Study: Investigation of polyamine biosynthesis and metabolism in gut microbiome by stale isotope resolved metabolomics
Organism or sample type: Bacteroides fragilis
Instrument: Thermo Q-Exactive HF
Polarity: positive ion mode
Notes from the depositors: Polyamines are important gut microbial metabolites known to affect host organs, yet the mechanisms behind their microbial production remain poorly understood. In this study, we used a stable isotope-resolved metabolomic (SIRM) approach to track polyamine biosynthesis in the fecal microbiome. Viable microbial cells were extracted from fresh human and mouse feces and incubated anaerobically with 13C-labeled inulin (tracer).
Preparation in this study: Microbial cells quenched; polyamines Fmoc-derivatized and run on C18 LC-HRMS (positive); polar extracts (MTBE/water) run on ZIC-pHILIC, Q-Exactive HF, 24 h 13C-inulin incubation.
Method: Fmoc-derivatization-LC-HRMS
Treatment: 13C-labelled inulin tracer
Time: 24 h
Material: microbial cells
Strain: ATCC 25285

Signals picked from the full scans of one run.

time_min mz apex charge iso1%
9.37 231.076 4.8e6 1 14
9.37 102.034 4.6e6 - -
9.37 443.160 3.1e6 - -
9.37 426.157 2.9e6 - -
9.37 583.263 2.3e6 - -
9.37 106.792 2.2e6 - -
9.37 384.134 2.2e6 - -
9.37 177.070 2.1e6 - -
9.37 424.620 1.9e6 - -
9.37 805.290 1.8e6 - -
9.37 383.196 1.8e6 - -
9.37 838.792 1.7e6 - -
9.37 659.719 1.7e6 - -
9.37 429.733 1.6e6 - -
9.37 363.169 1.6e6 - -
9.37 761.785 1.4e6 2 124
9.37 182.094 1.2e6 - -
9.37 549.207 1.2e6 - -
9.37 439.223 1.2e6 - -
9.38 132.081 4.2e6 - -
9.38 728.784 1.8e6 - -
9.38 361.119 1.1e6 - -
9.38 876.306 1.0e6 - -
9.38 90.038 8.6e5 - -
9.39 144.081 7.2e6 1 15
9.39 170.060 3.1e6 - -
9.39 102.047 2.6e6 - -
9.39 425.150 2.2e6 - -
9.39 142.065 1.6e6 - -
9.39 143.073 1.5e6 - -
9.39 117.058 1.3e6 - -
9.39 80.145 1.1e6 - -
9.39 240.052 1.1e6 - -
9.39 90.040 8.0e5 - -
9.40 130.065 7.5e6 - -
9.40 427.131 6.6e6 - -
9.40 138.091 6.2e6 - -
9.40 98.512 5.4e6 - -
9.40 427.138 5.2e6 - -
9.40 405.217 2.6e6 - -
9.40 203.082 2.5e6 - -
9.40 427.121 2.1e6 - -
9.40 187.087 2.1e6 - -
9.40 299.143 2.0e6 - -
9.40 805.792 1.8e6 - -
9.40 451.154 1.7e6 - -
9.40 95.050 1.5e6 - -
9.40 213.018 1.5e6 - -
9.40 171.149 1.5e6 - -
9.40 342.149 1.4e6 - -
9.40 426.555 1.2e6 - -
9.40 223.108 1.1e6 - -
9.40 444.163 1.0e6 - -
9.40 437.207 9.3e5 - -
9.40 222.113 8.9e5 - -
9.41 80.033 3.1e6 - -
9.41 80.035 2.3e6 - -
9.41 297.242 2.0e6 - -
9.41 209.064 1.8e6 - -
9.41 176.062 1.5e6 - -
9.41 94.046 1.4e6 - -
9.41 962.969 1.2e6 - -
9.41 497.243 1.1e6 - -
9.41 88.024 9.9e5 - -
9.42 79.922 6.8e6 - -
9.42 79.924 4.9e6 - -
9.42 77.039 2.3e6 - -
9.42 459.228 1.6e6 - -
9.42 184.088 1.5e6 - -
9.42 178.394 1.5e6 - -
9.42 873.800 1.4e6 - -
9.42 121.452 1.4e6 - -
9.42 476.218 1.3e6 - -
9.42 332.280 9.6e5 - -
9.42 186.055 8.5e5 - -
9.43 772.289 2.8e6 - -
9.43 120.972 2.5e6 - -
9.43 79.018 2.0e6 - -
9.43 178.920 1.7e6 - -
9.43 180.085 1.4e6 - -
9.43 229.155 9.0e5 - -
9.44 121.060 5.9e6 - -
9.44 121.069 5.9e6 - -
9.44 224.201 3.7e6 - -
9.44 179.093 3.5e6 - -
9.44 123.069 2.2e6 - -
9.44 179.250 1.0e6 - -
9.44 152.062 1.0e6 - -
9.44 336.326 9.5e5 - -
9.44 171.113 8.6e5 - -
9.45 121.072 2.7e6 - -
9.45 513.133 2.6e6 1 37
9.45 121.141 2.6e6 - -
9.45 179.097 2.4e6 - -
9.45 179.222 2.0e6 - -
9.45 120.989 1.8e6 - -
9.45 427.209 1.6e6 - -
9.45 115.055 1.3e6 - -
9.45 116.035 1.1e6 - -
9.45 567.197 9.6e5 - -
